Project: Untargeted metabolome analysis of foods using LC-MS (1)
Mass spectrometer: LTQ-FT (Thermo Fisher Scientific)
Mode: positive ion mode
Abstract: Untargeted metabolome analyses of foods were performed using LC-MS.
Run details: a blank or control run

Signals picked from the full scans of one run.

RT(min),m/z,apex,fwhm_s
93.73,454.283,4.3e3,79
93.77,373.240,4.6e3,48
93.77,329.287,2.7e3,25
93.80,343.266,3.9e3,8
93.80,539.128,2.3e3,19
93.84,357.245,2.4e3,44
93.87,346.259,3.3e3,29
93.87,372.347,3.2e3,23
93.87,490.268,2.2e3,37
93.91,472.257,5.2e3,50
93.91,324.207,4.4e3,18
93.91,281.247,3.1e3,43
93.91,342.254,2.5e3,44
93.98,376.288,2.9e3,21
93.98,722.504,2.8e3,33
94.01,394.298,4.6e3,25
94.01,346.258,3.2e3,23
94.01,1109.965,2.6e3,21
94.04,364.269,4.0e3,33
94.04,332.279,3.4e3,23
94.04,690.504,2.4e3,12
94.08,328.274,5.2e3,39
94.08,298.246,3.3e3,19
94.08,422.257,3.2e3,39
94.08,378.285,2.1e3,31
94.15,283.263,5.3e3,35
94.15,654.538,3.5e3,108
94.15,396.259,2.8e3,19
94.15,667.514,2.6e3,21
94.15,520.084,2.2e3,29
94.18,685.525,3.0e3,138
94.22,324.207,4.2e3,13
94.22,332.279,3.1e3,15
94.22,281.247,2.7e3,31
94.26,343.266,5.1e3,31
94.26,373.240,3.7e3,8
94.26,378.248,3.1e3,61
94.29,678.478,3.5e3,29
94.29,422.257,3.3e3,40
94.29,667.606,2.8e3,92
94.29,644.591,2.3e3,81
94.32,364.269,4.0e3,28
94.36,324.207,4.5e3,23
94.36,373.240,3.7e3,19
94.36,613.791,2.5e3,12
94.36,424.940,2.3e3,31
94.36,552.414,2.2e3,49
94.39,556.155,5.4e3,21
94.42,279.232,2.8e3,50
94.42,521.118,2.5e3,21
94.42,468.317,2.3e3,69
94.46,283.263,5.6e3,27
94.46,298.246,3.1e3,17
94.46,644.590,3.1e3,23
94.46,444.299,3.0e3,48
94.46,422.296,2.8e3,17
94.49,343.266,4.1e3,11
94.49,376.287,2.6e3,40
94.53,535.838,4.2e3,21
94.53,332.279,3.6e3,17
94.53,613.798,3.0e3,17
94.57,346.259,3.5e3,44
94.57,690.532,2.8e3,45
94.57,329.287,2.6e3,19
94.60,634.452,4.6e3,32
94.60,640.559,2.9e3,38
94.64,422.293,3.6e3,93
94.64,249.206,2.9e3,47
94.64,490.268,2.6e3,43
94.64,1109.920,2.2e3,24
94.64,445.222,2.2e3,52
94.71,468.262,2.2e3,17
94.75,373.240,3.2e3,15
94.75,378.284,2.4e3,19
94.78,324.207,4.5e3,13
94.78,535.838,3.9e3,19
94.78,364.269,3.1e3,8
94.78,444.298,3.0e3,17
94.78,396.259,2.5e3,10
94.78,445.222,2.3e3,17
94.82,394.298,5.2e3,48
94.82,332.279,2.5e3,15
94.82,253.086,2.5e3,15
94.85,341.250,5.8e3,53
94.85,454.283,3.2e3,12
94.85,394.583,2.2e3,14
94.88,431.243,3.0e3,128
94.88,441.270,2.5e3,34
94.88,314.269,2.4e3,30
94.92,613.808,3.1e3,43
94.92,329.287,2.9e3,47
94.92,376.287,2.2e3,17
94.92,436.272,2.1e3,148
94.95,590.426,3.8e3,36
94.95,364.269,3.7e3,19
94.95,281.247,3.5e3,8
94.99,357.245,2.5e3,77
95.02,427.291,3.9e3,268
95.02,640.559,2.2e3,32
95.06,454.283,3.7e3,13
95.06,346.259,3.5e3,26
95.10,281.247,3.1e3,15
95.10,378.248,2.9e3,24
95.17,396.259,2.2e3,15
95.21,324.207,4.2e3,26
95.21,454.247,4.0e3,200
95.21,360.264,3.1e3,47
95.21,613.783,2.7e3,22
95.21,690.501,2.4e3,15
95.24,422.257,3.6e3,28
95.24,364.269,3.6e3,8
95.24,441.271,2.9e3,87
95.28,667.606,3.1e3,41
95.28,490.268,2.7e3,41
95.28,610.184,2.5e3,68
95.31,394.298,5.6e3,183
95.35,535.838,2.4e3,15
95.35,546.400,2.4e3,41
95.35,332.279,2.3e3,21
95.38,314.269,3.1e3,15
95.38,378.285,2.4e3,24
95.45,345.282,5.7e3,26
95.45,364.269,3.3e3,17
95.45,422.257,3.2e3,13
95.45,422.293,2.8e3,19
95.45,376.288,2.2e3,28
95.49,472.257,5.3e3,30
95.49,324.207,4.4e3,22
95.49,314.269,3.3e3,13
95.49,644.591,3.1e3,72
95.49,431.243,2.9e3,28
95.49,613.792,2.9e3,41
95.53,373.240,3.8e3,39
95.53,360.264,2.7e3,17
95.56,279.232,3.4e3,52
95.56,422.293,3.4e3,20
95.56,249.206,3.0e3,98
95.60,440.304,3.7e3,128
95.60,378.248,3.3e3,68
95.63,454.283,3.9e3,39
95.63,422.257,3.4e3,20
95.63,535.838,3.2e3,46
95.63,329.287,3.0e3,17
95.63,253.086,2.2e3,31
95.67,328.284,2.5e3,30
95.71,281.247,2.9e3,35
95.74,341.250,5.3e3,13
95.74,329.287,3.3e3,22
95.78,364.269,4.0e3,20
95.78,343.266,3.8e3,24
95.78,298.246,2.3e3,15
95.78,410.238,2.3e3,22
95.85,490.268,2.6e3,11
95.85,690.544,2.6e3,24
95.89,613.824,2.6e3,13
95.93,654.538,3.2e3,20
95.96,281.247,2.4e3,33
96.00,472.257,5.5e3,13
96.00,1084.657,4.6e3,42
96.00,444.299,3.4e3,133
96.00,613.794,2.7e3,18
96.04,324.207,4.0e3,26
96.04,672.550,2.2e3,13
96.07,341.251,5.2e3,50
96.07,343.266,4.1e3,35
96.07,653.571,2.5e3,93
96.07,396.259,2.3e3,29
96.07,410.238,2.2e3,37
96.11,667.514,2.3e3,50
96.14,454.246,4.0e3,37
96.14,364.269,3.8e3,42
96.18,654.538,4.5e3,48
96.18,653.571,2.6e3,35
96.22,376.288,2.6e3,70
96.26,667.514,3.0e3,103
96.29,298.246,2.7e3,50
96.29,396.259,2.3e3,26
96.29,392.264,2.2e3,24
96.33,672.549,2.8e3,65
96.37,373.240,3.2e3,37
96.37,329.287,2.8e3,41
96.37,490.268,2.6e3,86
96.37,789.178,2.3e3,22
96.40,360.264,3.3e3,57
96.40,613.810,2.7e3,48
96.44,454.247,3.8e3,13
96.44,685.525,3.1e3,127
96.44,346.259,2.3e3,17
96.44,702.536,2.2e3,28
96.47,640.559,3.6e3,98
96.47,378.248,3.3e3,38
96.51,324.207,4.2e3,37
96.51,422.257,3.7e3,47
96.51,459.281,2.3e3,38
96.54,472.257,5.2e3,15
96.54,281.247,3.0e3,28
96.58,343.266,4.0e3,11
96.58,454.283,3.9e3,55
96.58,690.533,3.2e3,44
96.58,373.240,3.0e3,11
96.62,610.184,3.5e3,85
96.73,440.304,4.4e3,58
96.73,341.250,4.3e3,19
96.73,644.591,3.2e3,56
96.73,1381.007,2.4e3,52
96.76,613.792,2.4e3,28
96.76,658.509,2.4e3,60
96.76,360.264,2.3e3,36
96.80,690.523,3.2e3,15
96.80,424.942,2.2e3,19
96.80,552.420,2.2e3,13
96.83,373.240,3.6e3,33
96.83,427.291,3.6e3,25
96.83,281.247,3.0e3,23
96.83,614.484,2.9e3,78
96.83,436.272,2.4e3,60
96.83,378.284,2.2e3,10
96.87,403.232,4.9e3,23
96.87,364.269,3.8e3,25
96.87,343.266,3.5e3,13
96.87,613.800,2.9e3,21
96.90,654.539,5.4e3,40
96.90,396.259,2.7e3,40
96.90,468.262,2.4e3,26
96.90,378.285,2.2e3,12
96.97,690.534,3.2e3,16
96.97,613.811,2.8e3,19
96.97,552.429,2.4e3,93
97.07,454.246,4.6e3,55
97.07,613.821,2.9e3,19
97.11,343.266,4.5e3,30
97.11,324.207,4.1e3,42
97.11,717.534,2.2e3,28
97.14,454.283,4.5e3,83
97.14,253.086,2.5e3,47
97.18,391.284,5.5e3,60
97.18,864.526,4.3e3,38
97.18,427.291,4.1e3,53
97.18,440.304,3.8e3,21
97.18,820.599,3.5e3,19
97.18,486.210,3.1e3,41
97.18,552.446,2.3e3,26
97.18,311.221,2.2e3,11
97.21,690.547,3.4e3,17
97.21,789.196,2.3e3,36
97.21,394.606,2.2e3,37
97.25,422.257,3.5e3,19
97.28,378.248,3.1e3,28
97.28,789.207,2.4e3,17
97.32,283.263,4.9e3,11
97.32,364.269,3.4e3,9
97.32,328.272,3.3e3,24
97.32,690.561,2.8e3,21
97.32,613.833,2.8e3,24
97.32,392.264,2.1e3,38
97.39,346.258,2.4e3,26
97.47,472.257,5.2e3,61
97.47,820.499,3.6e3,34
97.47,745.537,2.3e3,357
97.50,391.284,5.3e3,23
97.50,654.539,4.7e3,30
97.50,343.266,3.8e3,9
97.50,776.574,2.9e3,24
97.50,281.247,2.7e3,24
97.54,640.560,4.7e3,72
97.54,341.250,4.1e3,33
97.54,690.517,3.0e3,13
97.54,346.259,2.3e3,41
97.57,283.263,5.4e3,15
97.57,373.240,3.1e3,43
97.57,440.304,2.8e3,25
97.61,198.185,2.6e3,57
97.65,364.269,3.6e3,28
97.65,702.535,2.3e3,32
97.65,789.160,2.1e3,15
97.68,422.257,3.3e3,30
97.68,520.258,3.1e3,21
97.68,590.311,3.0e3,21
97.68,378.248,2.8e3,19
97.72,490.268,2.7e3,36
97.72,476.289,2.1e3,15
97.75,613.772,3.7e3,8
97.75,600.307,2.6e3,25
97.78,281.247,2.2e3,38
97.85,732.547,4.0e3,19
97.85,776.473,3.2e3,21
97.85,396.259,2.2e3,15
97.89,364.269,3.3e3,13
97.89,703.539,2.2e3,49
97.93,644.591,4.2e3,91
97.93,667.606,3.8e3,109
97.93,441.271,2.4e3,104
97.96,343.266,4.4e3,57
97.96,490.268,2.3e3,45
98.00,454.247,3.3e3,36
98.03,732.446,2.4e3,26
98.07,690.531,3.2e3,13
98.07,702.537,2.9e3,36
98.07,424.950,2.2e3,19
98.10,653.124,2.4e3,32
98.10,281.247,2.4e3,9
98.14,283.263,5.6e3,61
98.14,391.284,5.4e3,66
98.14,444.299,3.9e3,79
98.14,454.246,3.8e3,15
98.14,324.207,2.8e3,19
98.18,688.521,3.9e3,22
98.21,396.259,2.2e3,47
98.25,373.240,2.4e3,44
98.25,410.238,2.2e3,53
98.29,720.188,4.6e3,23
98.32,324.207,3.1e3,17
98.32,281.247,2.7e3,23
98.36,394.298,3.8e3,32
98.36,671.135,3.4e3,38
98.36,702.536,2.8e3,21
98.36,436.272,2.2e3,62
98.39,658.510,5.7e3,51
98.39,328.275,4.0e3,72
98.42,345.282,3.9e3,23
98.42,613.811,3.8e3,57
98.42,480.489,3.1e3,168
98.46,422.257,3.2e3,44
98.46,371.101,3.1e3,25
98.46,480.147,2.4e3,19
98.46,449.113,2.1e3,19
98.49,472.257,5.6e3,53
98.49,429.089,4.6e3,25
98.49,378.248,2.7e3,74
98.49,1381.021,2.5e3,51
98.53,454.283,4.1e3,12
98.53,552.423,2.2e3,13
98.57,445.112,4.8e3,21
98.57,644.494,4.3e3,29
98.57,341.250,4.3e3,61
98.57,394.594,2.3e3,42
98.57,468.261,2.2e3,13
98.60,481.162,4.3e3,25
98.60,297.082,2.9e3,13
98.60,444.298,2.5e3,15
98.63,394.298,3.4e3,23
98.67,570.457,3.9e3,21
98.67,706.172,2.7e3,13
98.70,454.246,2.8e3,15
98.70,324.207,2.2e3,17
98.74,283.263,5.3e3,36
98.74,640.560,3.7e3,66
98.78,364.269,3.6e3,51
98.78,345.282,3.2e3,11
98.78,373.240,2.7e3,63
98.81,359.261,2.8e3,15
98.81,281.247,2.2e3,17
98.84,613.819,3.4e3,32
98.84,789.187,2.7e3,25
98.84,424.955,2.3e3,30
98.84,564.882,2.3e3,11
98.88,790.589,2.7e3,36
98.88,613.798,2.5e3,13
98.91,600.468,5.7e3,23
98.91,512.273,3.6e3,11
98.91,1110.168,2.6e3,49
98.91,552.439,2.3e3,25
98.95,612.180,2.6e3,17
98.95,444.299,2.3e3,25
98.99,391.284,5.1e3,13
98.99,454.246,4.0e3,21
99.02,440.304,4.3e3,83
99.02,345.282,3.3e3,11
99.06,526.431,3.9e3,19
99.06,394.298,3.8e3,32
99.09,690.525,2.4e3,13
99.13,359.261,3.8e3,26
99.13,378.248,2.8e3,13
99.17,297.242,4.7e3,9
99.20,422.257,2.6e3,36
99.20,267.268,2.3e3,19
99.20,471.246,2.2e3,34
99.24,472.257,4.4e3,45
99.24,746.563,2.9e3,63
99.24,343.266,2.8e3,51
99.24,281.247,2.4e3,46
99.27,454.283,3.6e3,9
99.27,613.796,2.9e3,24
99.27,436.273,2.3e3,36
99.31,341.250,3.7e3,17
99.31,444.299,2.5e3,20
99.38,364.269,4.2e3,15
99.38,345.282,3.9e3,15
99.42,789.181,2.1e3,31
99.53,283.263,5.4e3,24
99.56,512.416,5.4e3,24
99.56,328.274,3.7e3,15
99.56,422.257,2.8e3,33
99.60,454.247,3.6e3,25
99.64,472.257,5.0e3,31
99.64,341.250,4.3e3,16
99.64,394.298,3.4e3,46
99.64,281.247,2.5e3,37
99.71,364.269,3.6e3,20
99.71,654.538,2.8e3,63
